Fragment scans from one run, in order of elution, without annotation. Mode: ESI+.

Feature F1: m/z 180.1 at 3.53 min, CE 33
strong (>30%): 133.0 134.0 163.0
medium (5-30%): 132.0 135.0 150.9 160.9 162.1
weak (<5%): 122.9 137.1 145.0 147.0 147.9 152.0 180.1

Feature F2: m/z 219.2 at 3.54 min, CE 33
strong (>30%): 200.3
medium (5-30%): 69.9 87.9 101.9 106.0 174.2 201.3
weak (<5%): 156.1 172.1

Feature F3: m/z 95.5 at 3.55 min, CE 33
strong (>30%): 94.8 95.9

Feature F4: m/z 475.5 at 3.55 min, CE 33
strong (>30%): 163.0
medium (5-30%): 164.0 375.4

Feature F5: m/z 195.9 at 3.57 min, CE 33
strong (>30%): 164.0
medium (5-30%): 163.2 177.0 178.1 181.7
weak (<5%): 179.0

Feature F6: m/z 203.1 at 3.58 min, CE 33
strong (>30%): 159.0 185.0
medium (5-30%): 168.0 184.1
weak (<5%): 156.1 157.1 160.0 186.3

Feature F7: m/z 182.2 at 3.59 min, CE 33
strong (>30%): 132.9 134.0 135.0
medium (5-30%): 135.9
weak (<5%): 161.9

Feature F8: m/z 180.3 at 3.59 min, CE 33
strong (>30%): 133.0 133.9
medium (5-30%): 134.9
weak (<5%): 132.0 161.0 162.0

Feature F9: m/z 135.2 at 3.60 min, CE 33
strong (>30%): 135.0
weak (<5%): 89.0

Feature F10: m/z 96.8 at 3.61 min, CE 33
strong (>30%): 96.9
weak (<5%): 74.1

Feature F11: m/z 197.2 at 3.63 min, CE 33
strong (>30%): 180.0
medium (5-30%): 163.1 164.0 165.0 178.1 179.2

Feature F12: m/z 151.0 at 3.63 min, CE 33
strong (>30%): 123.0 151.1
medium (5-30%): 122.1 124.0
weak (<5%): 132.0 132.9

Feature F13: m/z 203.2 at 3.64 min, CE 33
strong (>30%): 185.1
medium (5-30%): 144.1 156.0 159.0 167.0 168.0 171.0 184.2 186.1
weak (<5%): 105.0 170.0 175.1

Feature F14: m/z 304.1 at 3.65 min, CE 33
strong (>30%): 286.9
medium (5-30%): 199.2 286.3
weak (<5%): 260.3 271.2 273.2 285.2

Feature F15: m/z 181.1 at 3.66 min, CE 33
strong (>30%): 133.1 134.0
medium (5-30%): 132.0 135.0 162.9
weak (<5%): 160.9 162.0

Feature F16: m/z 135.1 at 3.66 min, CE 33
strong (>30%): 135.0
medium (5-30%): 88.9
weak (<5%): 116.9

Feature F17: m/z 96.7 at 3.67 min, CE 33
strong (>30%): 95.8 97.0

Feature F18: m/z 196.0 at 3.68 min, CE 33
strong (>30%): 163.8
medium (5-30%): 162.9 177.1 178.0 181.7
weak (<5%): 134.0 179.1

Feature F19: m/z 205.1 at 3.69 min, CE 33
strong (>30%): 186.0 187.0
medium (5-30%): 149.0 169.0 170.1 188.0
weak (<5%): 159.0

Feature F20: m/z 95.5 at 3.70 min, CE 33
strong (>30%): 94.9 96.0

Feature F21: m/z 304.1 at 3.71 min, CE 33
strong (>30%): 286.8
medium (5-30%): 199.0
weak (<5%): 285.3

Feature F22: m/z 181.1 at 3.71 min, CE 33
strong (>30%): 133.0 134.0
medium (5-30%): 132.1 135.1 163.0
weak (<5%): 161.9

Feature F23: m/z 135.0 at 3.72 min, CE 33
strong (>30%): 88.9 135.0
weak (<5%): 102.9 107.0 116.0 116.9

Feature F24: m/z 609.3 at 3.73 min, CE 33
strong (>30%): 463.1
medium (5-30%): 301.2

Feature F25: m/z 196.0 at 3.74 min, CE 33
strong (>30%): 164.0
medium (5-30%): 163.2 177.0 178.0
weak (<5%): 134.0 179.0 181.9

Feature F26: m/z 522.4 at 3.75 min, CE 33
strong (>30%): 329.3 504.5
medium (5-30%): 192.1 328.2 330.3 331.2 503.6 505.5
weak (<5%): 164.0 193.2 227.2 255.2 311.4 313.3 324.3 325.3 457.5 458.4 502.6

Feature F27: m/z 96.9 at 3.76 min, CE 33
strong (>30%): 96.8
weak (<5%): 55.0 69.0

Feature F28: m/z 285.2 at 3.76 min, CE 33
strong (>30%): 266.4 267.2
medium (5-30%): 115.0 124.9 147.1 187.0 211.1 223.0 229.2 230.2 239.2 240.2 249.1 252.0 253.0 257.2 258.1 268.1 275.5
weak (<5%): 134.9 136.2 137.2 151.1 193.0 208.7 222.0 224.1 225.1 242.1 243.0 248.5 256.0 269.3 270.1 271.0 285.0

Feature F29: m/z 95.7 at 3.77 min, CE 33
strong (>30%): 94.9 95.9

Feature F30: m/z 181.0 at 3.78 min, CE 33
strong (>30%): 132.9 134.0
medium (5-30%): 131.9 135.0 163.0
weak (<5%): 149.0 161.0 161.9

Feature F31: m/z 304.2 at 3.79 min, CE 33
strong (>30%): 286.9
medium (5-30%): 199.0 286.2
weak (<5%): 200.1 260.3 285.2

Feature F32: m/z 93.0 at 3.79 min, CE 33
strong (>30%): 60.9 92.9
medium (5-30%): 74.7

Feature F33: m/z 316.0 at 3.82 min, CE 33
strong (>30%): 299.1
medium (5-30%): 271.3 298.4
weak (<5%): 245.3 269.2 270.2 272.3 283.0 287.4 297.2

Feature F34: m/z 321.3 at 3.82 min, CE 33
strong (>30%): 172.1 187.0 302.5 303.2
medium (5-30%): 221.2 232.1 261.2 285.3 289.2 290.2 291.2 304.2
weak (<5%): 110.9 149.1 169.2 173.1 185.4 191.0 222.1 250.3 257.7 260.2 262.2 263.2 267.2 274.2 275.0 276.2 277.1 279.4 284.3 288.1 293.2 301.7 306.8 312.4

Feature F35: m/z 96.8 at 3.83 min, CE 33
strong (>30%): 96.8
weak (<5%): 68.0 69.1

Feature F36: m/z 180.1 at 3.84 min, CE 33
strong (>30%): 163.1
medium (5-30%): 132.0 133.1 134.0
weak (<5%): 135.1 161.0

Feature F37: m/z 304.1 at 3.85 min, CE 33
strong (>30%): 286.8
medium (5-30%): 166.1 199.1 285.4 286.0
weak (<5%): 173.1 248.3 260.2 271.1

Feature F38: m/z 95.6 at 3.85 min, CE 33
strong (>30%): 94.9 95.9

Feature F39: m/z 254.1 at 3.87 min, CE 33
strong (>30%): 237.0
weak (<5%): 149.0

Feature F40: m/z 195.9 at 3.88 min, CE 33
strong (>30%): 163.2 164.0
medium (5-30%): 149.0 176.9 177.9 181.7
weak (<5%): 134.1 148.0 150.1 179.1

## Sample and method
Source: Nicotiana tabacum
This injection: strain: White Burley; material: leaf; method: LC-MS positive ion mode, Thermo LTQ
Title: M-CMV infected Nicotiana tabacum
